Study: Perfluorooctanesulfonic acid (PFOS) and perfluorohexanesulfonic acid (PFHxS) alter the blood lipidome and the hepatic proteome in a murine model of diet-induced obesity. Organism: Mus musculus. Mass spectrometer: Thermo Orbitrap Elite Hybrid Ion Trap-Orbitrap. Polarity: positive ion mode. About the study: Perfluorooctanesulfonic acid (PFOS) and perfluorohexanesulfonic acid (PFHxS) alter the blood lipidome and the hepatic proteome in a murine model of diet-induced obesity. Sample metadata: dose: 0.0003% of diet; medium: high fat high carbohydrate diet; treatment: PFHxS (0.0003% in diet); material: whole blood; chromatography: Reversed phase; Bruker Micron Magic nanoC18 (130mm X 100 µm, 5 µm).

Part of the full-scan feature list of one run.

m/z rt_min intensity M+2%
700.197 53.14 1.1e3 -
805.264 53.14 1.1e3 -
559.131 53.14 1.1e3 -
817.577 53.14 1.1e3 -
670.156 53.22 4.3e3 -
928.266 53.22 1.5e3 -
601.088 53.22 1.3e3 -
775.568 53.22 1.2e3 -
1187.306 53.22 9.8e2 -
1114.288 53.22 8.7e2 -
449.149 53.27 5.6e3 -
500.933 53.27 1.5e3 -
703.214 53.27 1.4e3 -
506.087 53.27 1.0e3 -
1185.308 53.27 9.1e2 -
873.201 53.27 8.4e2 -
851.251 53.29 5.3e3 -
730.159 53.29 1.3e3 -
679.411 53.29 9.1e2 -
720.408 53.29 6.6e2 -
669.155 53.32 8.3e3 -
836.198 53.32 2.6e3 53
539.953 53.32 2.1e3 -
1072.306 53.32 1.5e3 -
672.153 53.32 1.4e3 -
1147.326 53.32 1.4e3 60
799.181 53.32 1.0e3 -
792.246 53.32 9.9e2 -
824.579 53.32 8.7e2 -
653.143 53.32 6.9e2 -
702.213 53.35 2.2e3 -
691.176 53.35 1.6e3 -
837.548 53.35 1.6e3 -
530.137 53.35 1.4e3 -
765.178 53.35 1.3e3 -
887.564 53.35 1.2e3 -
760.201 53.35 1.2e3 -
1186.307 53.35 1.2e3 -
927.248 53.35 1.1e3 -
746.150 53.35 8.5e2 -
